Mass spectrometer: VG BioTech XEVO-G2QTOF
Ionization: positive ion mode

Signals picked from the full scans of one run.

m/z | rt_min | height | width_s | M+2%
97.968 | 0.09 | 1.3e2 | 2 | -
141.961 | 0.14 | 4.4e1 | 5 | -
97.967 | 0.24 | 4.5e1 | 3 | -
97.971 | 0.28 | 4.0e1 | 2 | -
141.956 | 0.29 | 7.6e1 | 2 | -
97.966 | 0.34 | 7.7e1 | 3 | -
141.958 | 0.41 | 5.5e1 | 4 | -
97.967 | 0.41 | 9.4e1 | 2 | -
97.971 | 0.42 | 1.2e2 | 2 | -
97.968 | 0.46 | 7.2e1 | 7 | -
141.955 | 0.59 | 5.7e1 | 3 | -
110.009 | 0.73 | 8.1e2 | 5 | -
68.981 | 0.73 | 1.2e2 | 3 | -
130.049 | 0.87 | 3.5e3 | 2 | -
84.044 | 0.87 | 1.8e3 | 2 | -
147.076 | 0.87 | 8.0e2 | 2 | -
102.056 | 0.87 | 4.9e2 | 2 | -
101.068 | 0.87 | 1.8e2 | 2 | -
83.048 | 0.98 | 8.0e1 | 8 | -
129.055 | 0.99 | 1.5e2 | 3 | -
95.046 | 0.99 | 1.4e2 | 7 | -
147.063 | 0.99 | 6.8e1 | 5 | -
121.064 | 1.50 | 1.8e2 | 4 | -
122.067 | 1.64 | 1.1e2 | 4 | -
122.065 | 1.68 | 8.6e1 | 3 | -
138.091 | 1.77 | 1.7e2 | 7 | -
103.053 | 1.77 | 1.4e2 | 9 | -
93.072 | 1.79 | 1.2e2 | 4 | -
103.050 | 1.79 | 3.7e1 | 4 | -
91.055 | 1.79 | 1.3e2 | 3 | -
103.057 | 1.80 | 1.2e2 | 4 | -
121.064 | 1.82 | 3.1e3 | 5 | -
93.065 | 1.82 | 1.0e2 | 3 | -
77.037 | 1.83 | 1.3e2 | 5 | -
93.068 | 1.83 | 1.0e2 | 7 | -
120.080 | 2.27 | 1.2e3 | 4 | -
72.081 | 2.39 | 9.3e1 | 5 | -
234.112 | 2.43 | 7.6e2 | 3 | -
163.038 | 2.43 | 5.4e2 | 3 | -
145.027 | 2.45 | 6.8e1 | 3 | -
89.107 | 2.50 | 2.6e2 | 2 | -
72.079 | 2.50 | 8.8e1 | 3 | -
145.028 | 2.51 | 2.9e2 | 4 | -
135.040 | 2.53 | 1.4e2 | 5 | -
281.148 | 2.62 | 2.8e2 | 3 | -
72.078 | 2.71 | 5.7e1 | 5 | -
251.139 | 2.82 | 1.4e2 | 5 | -
297.079 | 2.82 | 1.0e2 | 6 | -
250.633 | 2.84 | 4.0e2 | 7 | -
250.131 | 2.84 | 3.7e2 | 8 | -
163.038 | 2.84 | 2.7e2 | 6 | -
241.618 | 2.84 | 2.2e2 | 6 | -
233.099 | 2.84 | 1.4e2 | 6 | -
133.027 | 2.84 | 9.8e1 | 7 | -
72.081 | 2.84 | 8.3e1 | 5 | -
123.047 | 2.85 | 6.6e1 | 8 | -
115.087 | 2.87 | 5.0e1 | 14 | -
394.132 | 2.87 | 4.0e1 | 4 | -
163.041 | 2.89 | 8.8e1 | 4 | -
323.059 | 3.03 | 6.1e2 | 2 | -
305.047 | 3.03 | 4.5e1 | 3 | -
603.217 | 3.03 | 1.3e3 | 4 | -
605.234 | 3.03 | 8.0e1 | 4 | -
324.057 | 3.04 | 1.1e2 | 3 | -
163.039 | 3.10 | 7.7e3 | 3 | -
165.044 | 3.11 | 1.3e2 | 2 | -
145.028 | 3.12 | 4.5e2 | 2 | -
604.209 | 3.34 | 1.9e2 | 4 | -
163.036 | 3.43 | 1.2e2 | 4 | -
284.130 | 4.04 | 9.1e2 | 2 | -
147.044 | 4.04 | 6.5e2 | 3 | -
121.064 | 4.07 | 8.3e1 | 4 | -
630.199 | 4.53 | 1.1e3 | 5 | -
509.188 | 4.53 | 2.6e2 | 5 | -
122.029 | 4.53 | 8.5e1 | 4 | -
630.206 | 4.65 | 2.5e2 | 2 | -
510.181 | 4.66 | 1.3e2 | 5 | -
492.182 | 4.66 | 7.6e1 | 2 | -
632.223 | 4.67 | 1.0e3 | 4 | -
511.204 | 4.68 | 7.1e1 | 3 | -
527.205 | 4.79 | 1.3e2 | 5 | -
648.210 | 4.80 | 1.9e3 | 4 | -
122.026 | 4.80 | 4.9e2 | 4 | -
528.201 | 4.80 | 3.3e2 | 3 | -
649.215 | 4.80 | 3.1e3 | 4 | 11
510.187 | 4.80 | 4.8e2 | 4 | -
492.185 | 4.81 | 1.7e2 | 3 | -
145.062 | 4.85 | 2.3e2 | 1 | -
527.168 | 4.85 | 4.6e1 | 5 | -
234.043 | 4.89 | 3.9e1 | 3 | -
173.092 | 4.89 | 7.3e1 | 2 | -
777.255 | 4.90 | 3.6e3 | 3 | -
778.253 | 4.90 | 1.4e3 | 4 | -
217.083 | 4.90 | 7.4e2 | 3 | -
780.271 | 4.90 | 9.3e1 | 2 | -
510.191 | 4.90 | 4.5e1 | 6 | -
780.245 | 4.91 | 1.0e2 | 4 | -
122.027 | 4.91 | 6.3e1 | 4 | -
88.040 | 4.91 | 4.3e1 | 3 | -
88.037 | 4.92 | 4.5e1 | 3 | -
